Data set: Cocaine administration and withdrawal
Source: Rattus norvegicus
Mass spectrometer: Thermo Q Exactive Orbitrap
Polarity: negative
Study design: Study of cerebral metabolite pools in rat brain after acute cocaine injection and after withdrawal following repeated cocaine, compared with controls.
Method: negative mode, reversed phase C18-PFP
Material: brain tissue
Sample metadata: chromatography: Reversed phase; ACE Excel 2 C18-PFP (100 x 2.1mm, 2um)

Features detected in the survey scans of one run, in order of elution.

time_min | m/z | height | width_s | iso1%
6.01 | 477.5 | 6.8e3 | 14 | -
6.01 | 612.6 | 6.7e3 | 3 | -
6.01 | 564.6 | 3.8e4 | 17 | 50
6.01 | 953.2 | 2.4e4 | 5 | 66
6.01 | 452.4 | 2.0e4 | 3 | 33
6.01 | 473.4 | 1.4e4 | 11 | -
6.01 | 451.5 | 1.2e4 | 10 | -
6.01 | 423.4 | 8.2e3 | 6 | -
6.01 | 556.3 | 7.5e3 | 3 | -
6.01 | 976.8 | 6.9e3 | 3 | -
6.01 | 569.3 | 5.9e3 | 2 | -
6.02 | 631.2 | 2.6e4 | 3 | -
6.02 | 732.6 | 1.1e4 | 3 | -
6.02 | 205.1 | 9.6e3 | 8 | -
6.02 | 653.1 | 7.7e3 | 4 | 67
6.02 | 820.6 | 7.3e3 | 4 | -
6.02 | 664.7 | 6.5e3 | 2 | -
6.02 | 187.1 | 6.3e3 | 11 | -
6.02 | 438.4 | 5.7e3 | 4 | -
6.03 | 595.5 | 3.6e4 | 4 | -
6.03 | 657.7 | 2.6e4 | 10 | -
6.03 | 632.4 | 2.5e4 | 4 | -
6.03 | 566.4 | 2.3e4 | 3 | 35
6.03 | 284.4 | 2.2e4 | 3 | -
6.03 | 608.9 | 1.5e4 | 3 | -
6.03 | 435.3 | 1.3e4 | 2 | -
6.03 | 763.5 | 1.1e4 | 3 | -
6.03 | 667.0 | 9.2e3 | 3 | -
6.03 | 465.5 | 9.0e3 | 6 | -
6.03 | 694.6 | 8.9e3 | 6 | -
6.03 | 805.4 | 8.5e3 | 3 | -
6.03 | 390.5 | 8.5e3 | 3 | -
6.03 | 385.0 | 8.2e3 | 4 | -
6.03 | 669.6 | 7.7e3 | 2 | -
6.03 | 802.8 | 7.1e3 | 3 | -
6.03 | 727.7 | 7.0e3 | 3 | -
6.03 | 844.1 | 6.0e3 | 3 | -
6.03 | 743.6 | 2.1e4 | 6 | 62
6.03 | 709.4 | 1.4e4 | 3 | -
6.03 | 975.3 | 1.3e4 | 3 | -
6.03 | 498.4 | 7.2e3 | 5 | -
6.03 | 520.6 | 6.7e3 | 3 | -
6.03 | 231.2 | 6.1e3 | 13 | -
6.03 | 431.2 | 5.8e3 | 3 | -
6.04 | 395.9 | 3.4e4 | 2 | -
6.04 | 311.4 | 3.2e4 | 3 | -
6.04 | 939.1 | 1.9e4 | 6 | -
6.04 | 429.2 | 1.5e4 | 4 | 40
6.04 | 650.8 | 1.2e4 | 3 | -
6.04 | 356.9 | 7.6e3 | 3 | -
6.04 | 941.6 | 6.2e3 | 4 | -
6.05 | 621.4 | 9.3e3 | 17 | -
6.05 | 931.4 | 8.6e3 | 11 | -
6.05 | 685.7 | 8.0e3 | 7 | -
6.05 | 745.9 | 7.8e3 | 5 | -
6.05 | 599.4 | 7.3e3 | 6 | -
6.05 | 474.6 | 6.5e3 | 3 | -
6.05 | 291.2 | 6.3e3 | 3 | -
6.05 | 813.2 | 6.2e3 | 3 | -
6.05 | 951.6 | 2.9e4 | 5 | -
6.05 | 825.8 | 1.9e4 | 3 | 33
6.05 | 619.3 | 1.2e4 | 3 | -
6.05 | 970.6 | 1.1e4 | 8 | -
6.05 | 677.4 | 1.0e4 | 5 | -
6.05 | 804.4 | 7.7e3 | 4 | -
6.05 | 686.4 | 6.9e3 | 3 | -
6.05 | 643.5 | 6.7e3 | 8 | -
6.05 | 692.9 | 5.7e3 | 4 | -
6.06 | 325.3 | 2.6e4 | 3 | -
6.06 | 681.6 | 1.5e4 | 9 | -
6.06 | 636.7 | 1.3e4 | 3 | -
6.06 | 698.7 | 1.2e4 | 4 | -
6.06 | 683.7 | 9.1e3 | 3 | -
6.06 | 983.2 | 7.9e3 | 3 | -
6.06 | 605.8 | 7.2e3 | 3 | -
6.06 | 668.0 | 5.8e3 | 5 | -
6.06 | 337.3 | 5.8e3 | 4 | -
6.07 | 742.6 | 2.7e4 | 15 | -
6.07 | 630.7 | 1.7e4 | 1 | -
6.07 | 940.3 | 1.4e4 | 8 | -
6.07 | 763.8 | 1.2e4 | 3 | -
6.07 | 918.2 | 9.4e3 | 3 | -
6.07 | 671.3 | 7.5e3 | 8 | -
6.07 | 820.1 | 6.4e3 | 3 | -
6.07 | 828.6 | 5.9e3 | 3 | -
6.07 | 507.5 | 5.7e3 | 10 | -
6.08 | 949.3 | 3.8e4 | 4 | -
6.08 | 633.9 | 1.2e4 | 5 | -
6.08 | 327.3 | 1.1e4 | 5 | -
6.08 | 706.9 | 1.0e4 | 4 | -
6.08 | 673.5 | 9.9e3 | 7 | -
6.08 | 615.2 | 9.4e3 | 2 | -
6.08 | 700.4 | 6.4e3 | 4 | -
6.08 | 987.7 | 6.3e3 | 3 | -
6.08 | 506.5 | 6.0e3 | 5 | -
6.08 | 788.7 | 6.0e3 | 6 | -
6.08 | 749.4 | 5.9e3 | 6 | -
6.08 | 249.3 | 5.9e3 | 4 | -
6.08 | 634.9 | 2.4e4 | 33 | -
6.08 | 527.4 | 2.0e4 | 3 | 30
